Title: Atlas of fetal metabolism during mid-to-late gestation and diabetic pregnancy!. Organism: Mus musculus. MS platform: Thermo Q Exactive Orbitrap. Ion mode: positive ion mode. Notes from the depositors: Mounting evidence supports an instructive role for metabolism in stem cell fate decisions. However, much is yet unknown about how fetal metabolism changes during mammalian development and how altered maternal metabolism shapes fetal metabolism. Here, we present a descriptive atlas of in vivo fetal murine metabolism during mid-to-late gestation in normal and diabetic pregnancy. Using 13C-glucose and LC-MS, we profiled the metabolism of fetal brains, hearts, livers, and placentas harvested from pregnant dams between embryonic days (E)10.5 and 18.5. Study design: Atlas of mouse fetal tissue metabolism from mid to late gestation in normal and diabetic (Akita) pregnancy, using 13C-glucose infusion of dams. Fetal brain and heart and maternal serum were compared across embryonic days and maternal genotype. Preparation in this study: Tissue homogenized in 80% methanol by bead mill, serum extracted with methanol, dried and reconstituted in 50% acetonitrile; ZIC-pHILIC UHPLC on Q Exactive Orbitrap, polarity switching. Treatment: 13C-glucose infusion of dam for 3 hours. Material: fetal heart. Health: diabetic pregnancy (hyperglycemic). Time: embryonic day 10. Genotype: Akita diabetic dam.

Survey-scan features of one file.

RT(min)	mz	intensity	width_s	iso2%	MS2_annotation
1.82	243.1594	3.2e5	11	-
1.87	241.1912	5.0e6	11	-
1.87	172.1334	3.9e6	19	-
1.87	301.2850	3.7e6	17	-
1.87	193.1437	3.1e6	14	-
1.87	343.2956	1.6e6	14	-
1.87	210.1702	1.5e6	11	-
1.87	344.2280	9.6e5	11	-
1.87	450.1760	8.7e5	17	-
1.87	244.1914	7.5e5	17	-
1.87	215.1280	6.9e5	19	-
1.87	170.1541	5.2e5	33	-
1.87	469.1757	5.2e5	11	-
1.87	188.1647	4.4e5	17	-
1.87	207.1020	3.9e5	19	-
1.87	211.1330	3.9e5	19	-
1.87	225.1124	3.9e5	20	-
1.87	292.4430	3.7e5	14	-
1.87	169.1225	3.4e5	19	-
1.92	135.1018	5.7e6	11	-
1.92	221.1701	4.2e6	23	-
1.92	229.1913	2.1e6	11	-
1.92	190.1441	1.9e6	11	-
1.92	152.1283	1.2e6	17	-
1.92	158.1178	8.5e5	23	-
1.92	285.2900	7.9e5	20	-
1.92	241.1072	7.5e5	14	-
1.92	271.1177	7.1e5	8	-
1.92	215.1757	6.5e5	8	-
1.92	288.1445	5.6e5	8	-
1.92	111.1173	5.3e5	14	-
1.92	441.3329	4.4e5	14	-
1.92	232.1546	3.7e5	11	-
1.92	165.0314	3.1e5	8	-
1.96	192.1597	2.1e8	11	-	Triisopropanolamine, C9H21NO3 [M+H]+
1.96	201.1600	8.1e7	8	-
1.96	302.1963	2.0e7	11	-
1.96	184.1336	6.2e6	8	-
1.96	256.1310	3.6e6	8	-
1.96	174.1491	2.4e6	11	-
